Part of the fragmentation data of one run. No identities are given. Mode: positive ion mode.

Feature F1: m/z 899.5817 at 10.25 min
896.933 3
882.762 40
881.760 16
864.753 5
604.537 6
603.535 7
602.522 63
601.518 100
600.507 49
599.503 70
263.238 5

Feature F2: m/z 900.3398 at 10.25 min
882.764 35
864.754 4
604.538 6
603.533 4
602.522 100
601.519 54
600.508 65
599.504 34
263.238 3

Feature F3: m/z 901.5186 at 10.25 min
884.770 27
883.766 34
865.755 4
605.541 6
604.530 37
603.526 100
602.521 96
601.513 83
600.507 50
599.502 14
263.238 3

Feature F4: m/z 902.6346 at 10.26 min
885.773 59
884.771 16
867.764 4
628.531 4
607.548 3
606.544 6
605.533 51
604.529 91
603.524 100
602.517 83
601.511 53
600.507 22
599.504 4
577.512 3

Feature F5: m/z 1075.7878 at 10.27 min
1075.786 64
903.740 37
623.504 3
195.036 100
116.968 8

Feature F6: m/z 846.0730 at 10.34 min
843.115 9
843.031 14
828.721 64
827.725 14
617.496 8
603.535 12
601.524 14
600.507 68
589.607 15
589.477 50
588.587 8
575.527 11
575.492 8
574.497 8
573.484 19
550.489 11
549.535 7
549.479 34
548.502 15
548.471 100
547.474 7
545.487 11
545.465 11
415.361 20
266.283 8
265.274 21
265.241 8
264.269 32

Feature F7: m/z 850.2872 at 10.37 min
604.536 7
578.525 6
577.515 5
576.507 100
575.504 47
552.507 45
551.504 26
550.492 9
549.490 5
548.476 4

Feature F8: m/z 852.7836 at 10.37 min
852.780 100
835.766 1
606.549 2
605.539 2
580.524 2
579.519 22
578.512 34
577.507 18
576.504 15
575.513 3
555.516 7
554.514 16
553.507 13
552.505 9
551.505 5
551.485 2
550.486 4

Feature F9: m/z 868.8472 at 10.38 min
868.846 100
866.092 1
853.766 1
853.724 1
853.694 1
614.621 1
612.608 21
392.390 1
264.268 3
262.254 17

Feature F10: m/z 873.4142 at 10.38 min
857.810 7
857.759 12
855.723 11
602.496 6
601.517 95
599.509 11
599.494 4
578.527 5
577.523 56
576.514 4
575.534 11
575.501 100
573.493 5
573.482 4
551.498 4
263.236 4

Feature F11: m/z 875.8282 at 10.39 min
873.010 6
858.760 35
840.751 7
604.534 13
603.537 8
602.521 100
601.517 74
578.520 80
577.517 69
576.505 82
575.502 69
574.490 5
339.290 3
313.274 4
265.253 5
264.241 4
263.238 8
239.238 3

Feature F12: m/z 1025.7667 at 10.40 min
1025.760 55
1008.720 8
195.036 100
116.969 11

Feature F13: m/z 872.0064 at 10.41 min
857.770 6
857.753 17
854.779 8
854.747 8
854.715 18
853.705 6
615.495 19
602.533 4
601.516 44
600.510 71
599.513 12
599.495 26
597.499 4
591.514 16
589.528 11
589.486 22
577.506 17
576.514 7
575.519 8
575.510 7
575.492 6
574.529 13
574.493 88
573.489 100
572.482 3
545.496 14
527.490 12
264.257 5

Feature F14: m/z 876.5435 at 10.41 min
859.764 15
858.763 8
605.541 4
604.538 5
603.526 71
602.523 100
601.518 36
579.526 53
578.523 89
577.514 87
576.507 90
575.503 38
265.253 3
263.239 4

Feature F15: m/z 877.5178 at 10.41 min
860.763 9
859.771 13
841.760 3
605.544 4
604.531 39
603.526 87
602.525 65
601.522 12
580.529 23
579.526 68
578.519 87
577.512 100
576.508 61
575.508 16
265.253 3
264.244 3
263.239 3

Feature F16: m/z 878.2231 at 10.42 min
860.768 22
842.755 5
606.544 4
605.540 5
604.529 77
603.526 98
602.524 46
601.523 8
580.529 62
579.525 81
578.519 100
577.511 89
576.508 47
575.506 8
264.245 3
263.239 3

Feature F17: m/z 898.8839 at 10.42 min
895.941 3
881.759 28
625.520 55
601.519 53
599.503 33
577.520 15
551.504 100
313.254 13
295.244 4

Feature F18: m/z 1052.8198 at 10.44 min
728.467 5
603.536 11
601.521 15
599.500 3
196.042 15
195.038 100
116.969 8

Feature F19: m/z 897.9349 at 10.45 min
883.776 6
880.742 46
602.523 6
601.520 5
600.506 100
599.501 50
598.489 5

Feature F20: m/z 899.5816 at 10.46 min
896.938 5
883.782 6
882.764 40
881.767 7
865.790 3
864.754 7
863.772 3
626.522 28
625.520 16
603.536 29
602.522 88
601.517 100
600.507 64
599.501 43
578.520 8
577.520 5
552.507 37
551.505 28
525.464 3
313.254 3
263.238 4

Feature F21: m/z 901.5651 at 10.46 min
884.779 21
883.775 17
628.538 4
627.534 6
605.551 3
604.538 52
603.534 98
602.523 54
601.519 100
600.508 20
599.504 36
577.519 3
265.254 3
263.238 4

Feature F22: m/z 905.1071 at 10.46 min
887.787 49
869.778 6
631.549 4
630.547 4
607.547 48
606.544 74
605.536 95
604.531 100
603.526 76
602.518 52
601.512 28
600.506 9
599.503 4
579.524 3

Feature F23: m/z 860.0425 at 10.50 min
857.041 4
842.760 37
841.752 17
603.534 64
602.512 21
601.518 15
600.505 22
599.503 13
588.542 34
587.563 4
587.532 19
586.518 12
585.524 6
577.518 100
576.510 7
575.495 6
574.494 9
573.495 5
563.497 3
562.528 59
562.490 23
561.542 4
561.516 40
560.512 4
559.514 6
529.500 6
313.273 6

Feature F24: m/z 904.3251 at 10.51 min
886.787 22
868.764 4
630.549 10
629.543 10
628.535 5
615.536 24
607.552 4
606.547 31
605.540 39
604.535 100
603.531 84
602.521 33
601.516 79
600.514 3
591.531 63
589.516 62
587.497 9
580.531 5
579.529 7
578.516 5
577.514 5
575.500 21
553.511 5
339.288 4
327.290 4
265.252 7
263.237 7
135.117 3

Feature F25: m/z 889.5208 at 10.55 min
885.785 47
872.788 16
871.880 25
871.760 17
870.857 26
616.552 11
616.533 38
615.592 6
615.531 37
604.536 15
603.538 34
603.503 10
602.521 89
601.518 59
592.536 100
591.533 92
590.518 75
589.521 100
589.481 8
588.516 22
587.496 24
578.530 12
577.511 8
576.508 43
575.507 43
341.027 9
264.249 7
263.245 8

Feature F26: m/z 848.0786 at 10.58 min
830.757 12
830.724 12
603.542 20
602.526 56
601.543 13
601.520 22
588.552 13
578.519 13
576.509 62
575.541 10
575.503 41
574.538 10
574.497 79
573.477 10
565.516 36
550.490 100
549.488 94
548.482 62
547.479 60
265.251 13
263.240 10
247.243 9
163.147 7
151.152 10
139.112 8
135.116 19
123.119 6
121.104 12

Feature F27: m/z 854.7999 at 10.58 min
854.798 100
837.595 2
607.569 1
583.560 2
581.536 28
580.528 45
579.528 26
578.518 8
577.523 6
555.511 12
554.540 2
554.511 14
553.509 14
552.524 3
552.503 8
551.495 3
550.482 2
248.264 1
239.237 2

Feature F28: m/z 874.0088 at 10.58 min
871.000 4
856.748 31
838.733 4
602.521 8
601.516 5
600.506 58
599.504 26
578.523 4
576.506 100
575.501 48
574.492 10
573.489 6
263.236 3

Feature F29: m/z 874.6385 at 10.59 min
874.641 3
857.759 15
689.640 3
603.535 11
601.518 100
600.510 7
599.506 4
577.517 96
576.504 12
575.503 97

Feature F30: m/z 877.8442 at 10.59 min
875.019 5
860.777 11
606.550 7
605.551 4
604.536 100
603.533 69
580.536 46
579.533 33
578.520 98
577.516 84
576.506 54
575.502 37
265.253 5

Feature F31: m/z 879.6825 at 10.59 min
877.807 6
862.787 5
606.545 64
605.541 80
604.537 58
603.534 23
582.545 16
581.540 25
580.531 85
579.526 100
578.520 92
577.513 57
576.506 29
575.503 11
265.253 4

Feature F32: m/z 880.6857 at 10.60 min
878.039 4
863.810 5
607.550 47
606.543 76
606.495 3
605.538 61
604.538 30
603.532 7
583.547 13
582.542 21
581.536 67
580.528 100
579.525 92
578.517 78
577.511 37
576.506 14
575.503 3
264.239 3

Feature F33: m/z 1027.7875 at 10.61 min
1027.777 56
967.821 4
967.769 35
603.535 14
239.176 4
204.103 4
195.037 100
168.984 7
134.977 4
116.967 5

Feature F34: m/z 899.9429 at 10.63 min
882.762 42
864.754 3
626.521 5
604.537 6
603.532 5
602.522 100
601.518 47
600.505 63
599.503 28
578.523 8
577.518 4

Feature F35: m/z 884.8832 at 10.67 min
884.875 100
881.965 2
867.774 28
867.711 1
866.782 2
628.639 9
627.523 4
626.525 3
625.518 12
613.553 3
613.493 2
611.538 24
603.533 3
602.520 4
601.520 20
600.609 10
599.508 6
587.537 4
587.515 2
585.523 8
563.534 42
561.523 2
537.521 41
535.507 5
313.255 2
287.235 2
269.228 2
264.268 20

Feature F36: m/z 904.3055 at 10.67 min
886.793 12
630.553 5
606.552 55
605.549 29
604.537 100
603.533 56
602.522 64
601.518 31

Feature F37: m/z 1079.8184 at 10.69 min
1079.818 79
937.834 6
921.787 5
919.801 4
681.592 9
657.580 43
655.562 40
653.546 8
631.566 8
629.549 10
627.532 9
606.550 4
605.552 12
603.535 14
601.518 9
599.505 19
577.518 5
195.036 100
116.969 6

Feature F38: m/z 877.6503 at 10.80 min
860.779 3
605.550 3
604.536 63
603.533 34
580.535 5
579.534 6
578.522 100
577.517 60
576.504 7
575.500 6

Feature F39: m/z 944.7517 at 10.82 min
944.753 100
927.828 4
909.717 1
893.723 8
875.703 2
779.606 1
769.596 3
697.577 1
656.565 1
647.595 4
647.477 1
646.588 3
645.583 3
644.579 1
631.564 1
629.473 3
613.481 12
601.510 3
600.504 1
599.503 13
594.551 1
547.402 2
531.405 1
529.382 2
521.378 1
491.375 6
337.273 1
277.214 1

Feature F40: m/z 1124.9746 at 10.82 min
1124.977 100
1107.943 4
879.743 9
861.721 1
853.724 17
851.714 18
833.704 1
829.725 2
827.711 24
825.693 12
809.701 1
603.534 2
601.518 8
599.503 11
597.487 5
577.519 2
575.504 11
573.488 9
571.471 8
551.512 1
549.492 4
547.471 5
545.460 2
523.483 1
261.221 2

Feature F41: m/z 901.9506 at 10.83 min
884.777 22
604.537 61
603.534 35
602.523 100
601.518 51
600.505 9
599.503 4

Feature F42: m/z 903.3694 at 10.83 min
885.795 4
605.550 16
604.540 5
603.533 100
601.516 15

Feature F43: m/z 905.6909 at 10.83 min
902.959 4
888.808 6
632.570 15
631.566 10
608.568 33
607.566 25
606.552 98
605.549 92
604.538 100
603.534 88
578.521 5
577.519 4
576.506 9
575.503 8
265.253 3

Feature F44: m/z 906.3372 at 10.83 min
888.808 4
632.569 12
631.565 5
608.569 26
607.566 14
606.553 100
605.549 52
604.538 98
603.534 49
578.521 4
576.506 8
575.504 4

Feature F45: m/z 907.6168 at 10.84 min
890.819 4
634.576 7
633.573 10
632.568 6
610.576 12
609.572 23
608.562 63
607.558 87
606.550 100
605.543 97
604.537 56
603.534 16
578.519 8
577.509 10
576.506 5

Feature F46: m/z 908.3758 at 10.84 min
890.811 4
634.577 12
633.575 10
632.572 4
610.576 18
609.573 22
608.561 75
607.556 79
606.548 100
605.542 88
604.537 39
603.534 8
578.521 9
577.514 7
576.505 5

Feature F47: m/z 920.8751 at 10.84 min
917.933 3
909.783 28
903.836 6
869.721 15
851.710 3
745.596 42
633.571 15
632.569 13
629.475 4
621.572 100
620.567 87
619.563 30
618.548 4
613.483 19
607.560 5
606.551 4
605.540 50
604.539 44
603.535 15
593.540 10
592.536 16
591.539 4
589.484 11
587.468 4
575.502 27
505.385 4
489.355 10
277.217 3

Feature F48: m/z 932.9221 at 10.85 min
929.892 7
915.827 30
897.816 5
659.588 7
658.584 5
635.588 67
634.585 62
633.573 100
632.569 82
631.560 60
630.553 33
629.549 10
607.556 10
606.553 11
605.541 47
604.537 46
603.527 69
602.522 57
601.518 19
577.509 4
576.505 4
263.237 3

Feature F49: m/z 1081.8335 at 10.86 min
1081.832 85
195.036 100
116.968 7

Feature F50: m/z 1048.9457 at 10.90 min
1048.945 100
1031.915 5
963.817 2
939.834 5
775.682 23
749.661 7
747.649 6
659.595 27
657.581 12
655.565 5
633.571 3
631.557 3
629.551 4
627.531 3
605.549 10
603.532 5
601.517 9
599.503 18
577.517 15
575.501 12
551.502 8
549.488 7
547.470 9
523.472 13
521.459 10
519.437 9
495.438 15
493.424 3

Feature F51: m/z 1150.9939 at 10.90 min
1150.995 100
1147.333 1
1133.967 4
879.745 4
877.727 28
855.741 2
853.726 25
851.711 15
835.718 2
829.728 3
603.533 3
601.519 8
599.503 9
597.488 8
595.473 1
577.518 2
575.502 8
573.487 6
571.471 4
569.454 2
549.489 2
547.472 1
523.464 1
337.276 1
261.221 1

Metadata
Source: Rattus norvegicus
Study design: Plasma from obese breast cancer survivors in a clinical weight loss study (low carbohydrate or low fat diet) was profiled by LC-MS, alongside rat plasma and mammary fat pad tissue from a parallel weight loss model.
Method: QTOF positive mode
Material: mammary gland fat pad
Data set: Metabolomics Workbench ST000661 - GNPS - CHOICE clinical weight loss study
